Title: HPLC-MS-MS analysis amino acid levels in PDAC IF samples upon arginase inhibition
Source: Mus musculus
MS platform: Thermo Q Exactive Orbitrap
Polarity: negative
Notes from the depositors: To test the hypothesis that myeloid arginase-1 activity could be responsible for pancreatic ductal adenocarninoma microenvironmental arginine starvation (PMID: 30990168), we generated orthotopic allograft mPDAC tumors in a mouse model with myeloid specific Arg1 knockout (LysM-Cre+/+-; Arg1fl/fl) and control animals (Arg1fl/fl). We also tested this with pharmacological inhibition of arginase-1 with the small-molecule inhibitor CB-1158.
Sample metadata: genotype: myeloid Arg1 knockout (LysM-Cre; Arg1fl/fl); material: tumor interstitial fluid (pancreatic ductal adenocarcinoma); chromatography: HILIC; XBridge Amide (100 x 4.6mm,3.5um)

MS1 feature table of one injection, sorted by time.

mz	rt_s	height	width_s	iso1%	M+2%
249.0881	398	7.8e4	9	-	-
332.0990	398	7.5e4	9	-	-
167.0351	398	6.7e4	10	-	-
65.2578	398	6.1e4	13	-	-
210.9725	398	5.8e4	27	-	-
119.0461	398	5.8e4	12	-	-
248.9485	398	5.4e4	7	-	-
94.9906	398	3.6e4	13	-	-
317.0515	398	3.2e4	9	-	-
87.0117	399	4.5e5	11	-	-
133.0505	399	4.0e5	11	-	-
169.0119	399	3.4e5	16	-	-
86.9864	399	2.2e5	14	-	-
165.0194	399	1.9e5	10	-	-
87.0036	399	1.5e5	10	-	-
177.0228	399	1.3e5	12	-	-
173.0003	399	1.1e5	10	-	-
87.0150	399	9.1e4	4	-	-
160.0405	399	8.5e4	11	-	-
255.1600	399	8.1e4	16	-	-
143.0062	399	6.8e4	17	-	-
140.9832	399	5.5e4	16	-	-
307.0671	399	3.9e4	10	-	-
174.9926	399	3.7e4	30	-	-
87.0063	401	5.5e5	9	-	-
244.9977	401	1.5e5	13	-	-
87.0177	401	1.3e5	11	-	-
86.9994	401	1.2e5	13	-	-
127.8974	401	8.8e4	24	-	-
61.0201	401	6.6e4	7	-	-
235.9734	401	6.6e4	42	-	-
148.0439	401	6.3e4	30	-	-
232.0460	401	5.2e4	14	-	-
60.9930	401	4.7e4	12	-	-
193.0715	401	3.8e4	23	-	-
237.0911	401	3.2e4	7	-	-
269.2486	401	2.9e4	33	-	-
209.0931	401	2.6e4	13	-	-
190.0544	402	6.7e5	12	11	-
124.9881	402	5.2e5	20	7	-
200.0201	402	4.5e5	20	-	-
87.0453	402	3.5e5	13	-	-
172.0253	402	1.9e5	22	-	-
208.9756	402	1.8e5	36	-	-
288.0362	402	1.5e5	14	-	-
226.9812	402	1.3e5	10	-	-
364.0704	402	1.3e5	10	-	-
169.8776	402	1.1e5	27	-	-
127.0037	402	9.6e4	20	-	-
297.0463	402	9.4e4	10	-	-
218.0307	402	6.3e4	15	-	-
60.0199	402	6.0e4	16	-	-
283.0073	402	5.4e4	6	-	-
261.1409	402	5.1e4	11	-	-
69.7606	402	4.9e4	7	-	-
224.9806	402	4.7e4	6	-	-
116.0255	402	4.4e4	47	-	-
298.9812	402	4.3e4	7	-	-
325.0780	402	4.1e4	7	-	-
209.0223	402	3.2e4	14	-	-
226.9872	403	3.1e5	14	-	-
181.0508	403	2.5e5	13	-	-
115.0036	403	2.2e5	17	-	-
114.9363	403	2.1e5	27	-	-
382.0816	403	1.5e5	10	-	-
122.0856	403	1.4e5	66	-	-
118.0146	403	9.5e4	16	-	-
237.9937	403	8.1e4	16	-	-
154.0147	403	6.8e4	31	-	-
292.0313	403	6.4e4	14	-	-
227.3558	403	6.0e4	9	-	-
310.0862	403	5.2e4	22	-	-
154.9987	403	4.6e4	16	-	-
227.0377	403	4.1e4	14	-	-
162.0409	403	3.8e4	12	-	-
83.0142	405	4.9e5	16	-	-
370.0576	405	2.2e5	14	-	-
158.1187	405	1.2e5	10	-	-
94.0298	405	5.2e4	22	-	-
112.0040	405	5.1e4	23	-	-
227.0335	405	4.8e4	21	-	-
368.9638	405	4.0e4	9	-	-
352.9896	405	4.0e4	12	-	-
229.0879	405	4.0e4	23	-	-
384.9992	405	3.3e4	10	-	-
102.0196	406	5.4e5	16	-	-
383.0471	406	4.6e5	13	13	-
227.0056	406	3.1e5	14	-	-
137.1046	406	3.0e5	199	-	-
196.9859	406	2.9e5	12	-	-
251.0410	406	2.8e5	13	-	-
235.9968	406	2.3e5	13	-	-
125.9002	406	2.0e5	29	-	-
175.0248	406	1.8e5	16	-	-
270.9862	406	1.7e5	12	-	-
382.0630	406	1.6e5	13	-	-
143.0033	406	1.3e5	19	-	-
204.1006	406	1.3e5	9	-	-
173.0155	406	1.3e5	16	-	-
250.0567	406	1.2e5	17	-	-
141.0215	406	8.2e4	9	-	-
141.0109	406	7.6e4	7	-	-
355.0672	406	7.0e4	12	-	-
373.0781	406	6.9e4	10	-	-
288.9968	406	5.6e4	10	-	-
92.0477	406	5.4e4	70	-	-
381.0792	406	5.3e4	12	-	-
172.9415	406	5.0e4	16	-	-
288.0126	406	4.9e4	6	-	-
68.9982	406	3.8e4	9	-	-
146.0176	406	3.8e4	13	-	-
159.9925	406	3.5e4	34	-	-
273.0229	406	3.3e4	12	-	-
233.1548	406	3.2e4	23	-	-
109.0407	406	2.7e4	19	-	-
236.0047	408	7.8e5	26	7	-
123.9021	408	5.9e5	26	-	-
364.0524	408	5.0e5	13	13	79
253.0312	408	1.2e5	14	-	-
305.0126	408	5.7e4	14	-	-
61.0200	408	4.8e4	16	-	-
365.0665	408	4.6e4	15	-	-
67.0189	408	4.0e4	12	-	-
171.8744	408	3.4e4	24	-	-
388.0680	408	2.9e4	9	-	-
257.0416	408	2.9e4	10	-	-
282.0544	408	2.6e4	10	-	-
227.0145	409	4.2e5	14	-	-
201.1132	409	1.5e5	9	-	-
255.0122	409	1.2e5	13	-	-
181.0120	409	9.2e4	14	-	-
219.0075	409	5.3e4	20	-	-
368.0660	409	4.9e4	12	-	-
321.0468	409	4.0e4	9	-	-
396.9832	409	4.0e4	12	-	-
191.0733	409	3.7e4	7	-	-
151.0613	411	5.6e5	13	6	-
177.0405	411	3.2e5	23	-	-
176.0387	411	2.0e5	20	-	-
267.1083	411	2.0e5	13	-	-
89.0217	411	1.6e5	22	-	-
245.0301	411	1.4e5	9	-	-
245.0124	411	1.3e5	13	-	-
219.0145	411	1.0e5	13	-	-
308.0990	411	6.7e4	23	-	-
199.0122	411	6.2e4	23	-	-
359.0304	411	5.0e4	9	-	-
350.0555	411	4.8e4	12	-	-
187.0014	411	4.1e4	19	-	-
316.0891	411	4.0e4	7	-	-
384.0611	411	3.9e4	10	-	-
320.9972	411	3.8e4	13	-	-
148.0616	411	3.3e4	13	-	-
218.9989	411	3.1e4	14	-	-
264.0442	411	2.6e4	7	-	-
134.0473	412	3.5e5	11	-	-
141.0114	412	1.0e5	13	-	-
203.0231	412	8.5e4	23	-	-
321.1476	412	8.4e4	10	-	-
338.0554	412	6.1e4	7	-	-
332.0992	412	4.8e4	6	-	-
138.0561	412	4.1e4	16	-	-
262.0566	412	4.0e4	9	-	-
115.0594	412	4.0e4	33	-	-
141.0631	412	3.6e4	10	-	-
123.0614	412	2.5e4	7	-	-
146.0282	414	1.8e5	11	-	-
113.0357	414	1.3e5	23	-	-
130.0147	414	1.3e5	26	-	-
311.0523	414	1.2e5	7	-	-
309.0476	414	9.4e4	6	-	-
266.0893	414	8.6e4	6	-	-
151.0403	414	8.3e4	11	-	-
150.0352	414	7.4e4	8	-	-
154.0576	414	7.3e4	49	-	-
280.0675	414	6.8e4	16	-	-
202.0724	414	6.6e4	8	-	-
340.0348	414	4.9e4	10	-	-
350.1095	414	4.3e4	7	-	-
228.0158	414	4.2e4	21	-	-
166.9838	414	3.7e4	16	-	-
95.0251	414	3.1e4	23	-	-
243.0622	415	7.3e5	9	8	-
277.0565	415	7.1e5	6	-	-
217.0342	415	3.9e5	7	-	-
233.0081	415	3.4e5	7	-	-
326.1108	415	3.3e5	8	11	-
294.0830	415	2.4e5	6	-	-
178.0180	415	2.0e5	13	-	-
309.0257	415	1.9e5	6	-	-
195.0873	415	1.6e5	11	-	-
223.0201	415	1.4e5	19	-	-
147.0663	415	1.4e5	17	-	-
293.0516	415	1.3e5	6	-	-
318.0831	415	9.0e4	6	-	-
220.9958	415	7.5e4	47	-	-
293.0203	415	7.1e4	7	-	-
315.0114	415	6.1e4	6	-	-
330.9855	415	5.5e4	6	-	-
149.0324	415	3.2e4	10	-	-
